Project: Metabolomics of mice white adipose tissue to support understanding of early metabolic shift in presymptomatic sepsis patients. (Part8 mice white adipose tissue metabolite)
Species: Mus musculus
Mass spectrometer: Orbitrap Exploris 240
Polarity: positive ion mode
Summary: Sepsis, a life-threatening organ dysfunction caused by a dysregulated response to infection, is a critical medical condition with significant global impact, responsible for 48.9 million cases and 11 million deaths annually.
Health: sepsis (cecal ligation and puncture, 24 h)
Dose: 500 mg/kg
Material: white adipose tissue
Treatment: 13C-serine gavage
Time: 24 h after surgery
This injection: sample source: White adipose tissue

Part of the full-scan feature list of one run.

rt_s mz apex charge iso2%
793 246.178 6.3e4 - -
793 609.881 6.0e4 - -
793 701.410 6.0e4 - -
794 420.319 9.5e4 - -
794 88.022 6.8e4 - -
794 85.101 6.1e4 - -
795 565.855 7.7e4 - -
795 67.054 6.2e4 - -
795 328.012 6.1e4 - -
796 495.224 7.2e4 - -
796 434.852 6.1e4 - -
797 579.361 7.2e4 - -
797 192.008 6.5e4 - -
797 422.311 6.4e4 - -
797 185.154 6.2e4 - -
797 267.268 6.1e4 - -
797 207.174 6.0e4 - -
797 230.890 7.1e4 - -
797 177.956 6.8e4 - -
797 200.164 6.6e4 - -
798 445.288 6.7e4 - -
798 257.247 6.6e4 - -
799 584.473 2.9e5 - -
799 477.301 7.8e4 - -
799 431.777 6.8e4 - -
799 380.301 6.1e4 - -
799 394.352 7.1e4 - -
799 719.702 6.5e4 - -
800 540.447 2.9e5 1 -
800 289.274 8.8e4 - -
800 631.393 8.2e4 - -
800 272.258 7.2e4 - -
800 230.183 7.1e4 - -
800 656.495 7.0e4 - -
801 489.314 7.1e4 - -
801 196.126 6.9e4 - -
801 549.507 6.6e4 - -
801 336.326 6.5e4 - -
801 193.970 6.4e4 - -
802 168.102 6.8e4 - -
802 700.260 6.7e4 - -
802 127.112 6.6e4 - -
802 350.326 6.3e4 - -
802 380.337 6.3e4 - -
802 309.227 6.1e4 - -
803 313.310 6.5e4 - -
803 187.133 6.0e4 - -
803 369.240 6.2e4 - -
804 496.421 2.8e5 - -
804 551.345 7.1e4 - -
804 131.070 7.0e4 - -
804 470.812 6.6e4 - -
805 452.395 2.3e5 - -
805 297.242 7.2e4 - -
805 287.269 6.7e4 - -
805 313.178 6.5e4 - -
805 175.036 6.3e4 - -
805 144.102 6.2e4 - -
805 121.954 6.4e4 - -
805 343.296 6.3e4 - -
806 612.468 1.2e5 - -
806 337.272 7.3e4 - -
806 319.284 7.0e4 - -
807 415.211 8.3e4 - -
807 608.385 7.7e4 - -
807 408.368 1.0e5 - -
808 758.569 1.3e5 - -
808 143.107 6.0e4 - -
808 114.066 6.0e4 - -
809 543.842 7.7e4 - -
809 106.086 6.3e4 - -
809 67.054 6.0e4 - -
810 568.442 1.3e5 - -
810 491.309 8.6e4 - -
810 369.384 7.4e4 - -
810 152.969 6.6e4 - -
810 397.272 6.4e4 - -
810 193.159 6.1e4 - -
811 565.855 7.9e4 - -
811 127.075 7.5e4 - -
811 103.075 6.9e4 - -
811 549.507 6.5e4 - -
811 253.143 7.2e4 - -
812 303.289 1.4e5 - -
812 119.086 6.9e4 - -
812 300.290 6.6e4 - -
812 246.243 6.6e4 - -
812 532.710 6.2e4 - -
812 804.489 6.0e4 - -
813 427.391 1.6e5 - -
813 609.881 7.7e4 - -
813 187.133 7.0e4 - -
813 125.032 6.6e4 - -
814 183.174 7.1e4 - -
814 470.812 7.1e4 - -
814 601.374 6.9e4 - -
815 524.415 1.1e5 - -
815 197.117 7.2e4 - -
815 446.802 6.7e4 - -
816 495.224 8.4e4 - -
816 96.044 6.5e4 - -
817 528.768 7.9e4 - -
817 190.988 7.9e4 - -
817 181.987 7.2e4 - -
817 106.086 7.0e4 - -
817 700.427 6.5e4 - -
817 142.123 6.1e4 - -
817 73.969 6.0e4 - -
817 133.961 6.0e4 - -
817 70.073 8.3e4 - -
817 543.842 7.4e4 - -
817 127.112 6.8e4 - -
817 439.379 6.7e4 - -
817 521.773 6.5e4 - -
817 467.301 6.4e4 - -
818 702.214 1.8e5 1 52
818 508.457 6.3e4 - -
818 300.290 6.3e4 - -
818 337.932 6.1e4 - -
818 177.956 6.0e4 - -
819 88.039 7.3e4 - -
819 684.203 6.8e4 - -
819 168.102 6.6e4 - -
819 477.301 9.3e4 - -
819 631.895 6.8e4 - -
819 114.055 6.2e4 - -
820 587.868 9.0e4 - -
820 716.552 7.8e4 - -
820 154.123 7.6e4 - -
820 143.107 6.2e4 - -
820 448.350 6.7e4 - -
820 297.242 6.4e4 - -
820 422.311 6.0e4 - -
821 193.159 6.5e4 - -
822 672.526 1.2e5 - -
822 343.296 7.6e4 - -
822 628.380 6.4e4 - -
822 701.410 6.1e4 - -
822 480.390 8.8e4 - -
822 193.970 8.4e4 - -
822 469.295 7.6e4 - -
823 694.496 1.1e5 - -
823 270.279 7.7e4 - -
823 131.070 7.2e4 - -
823 380.301 5.9e4 - -
824 87.083 1.9e5 - -
824 521.829 7.4e4 - -
824 503.799 7.3e4 - -
824 579.361 7.0e4 - -
825 215.126 7.1e4 - -
825 185.154 6.2e4 - -
825 127.075 6.0e4 - -
826 272.258 7.0e4 - -
826 467.301 6.7e4 - -
826 233.175 6.5e4 - -
826 287.269 6.2e4 - -
826 366.373 2.3e5 1 -
826 628.499 1.8e5 1 -
826 379.282 1.2e5 - -
826 359.243 8.8e4 - -
826 357.300 7.8e4 - -
826 313.310 6.4e4 - -
826 206.988 6.1e4 - -
826 549.507 6.1e4 - -
826 187.096 6.1e4 - -
827 650.306 6.9e4 - -
828 103.050 7.7e4 - -
828 85.101 7.6e4 - -
828 136.990 7.5e4 - -
828 225.185 7.2e4 - -
828 288.290 6.6e4 - -
828 481.891 7.6e4 - -
829 340.394 1.1e5 - -
829 150.112 7.2e4 - -
829 199.133 6.6e4 - -
829 380.337 6.3e4 - -
829 157.085 6.1e4 - -
830 103.075 7.5e4 - -
830 394.352 6.3e4 - -
830 584.473 2.4e5 1 -
830 471.796 6.8e4 - -
830 365.303 6.3e4 - -
830 144.102 6.1e4 - -
830 445.288 6.1e4 - -
831 172.170 9.0e4 - -
831 568.442 7.0e4 - -
831 244.227 6.4e4 - -
831 760.463 6.1e4 - -
831 88.039 6.1e4 - -
832 464.431 8.3e4 - -
832 196.126 6.7e4 - -
832 448.350 6.0e4 - -
832 158.118 6.1e4 - -
833 113.096 6.7e4 - -
833 337.932 6.1e4 - -
833 347.125 6.0e4 - -
834 139.112 7.8e4 - -
834 177.956 6.6e4 - -
834 332.290 6.6e4 - -
834 313.177 6.3e4 - -
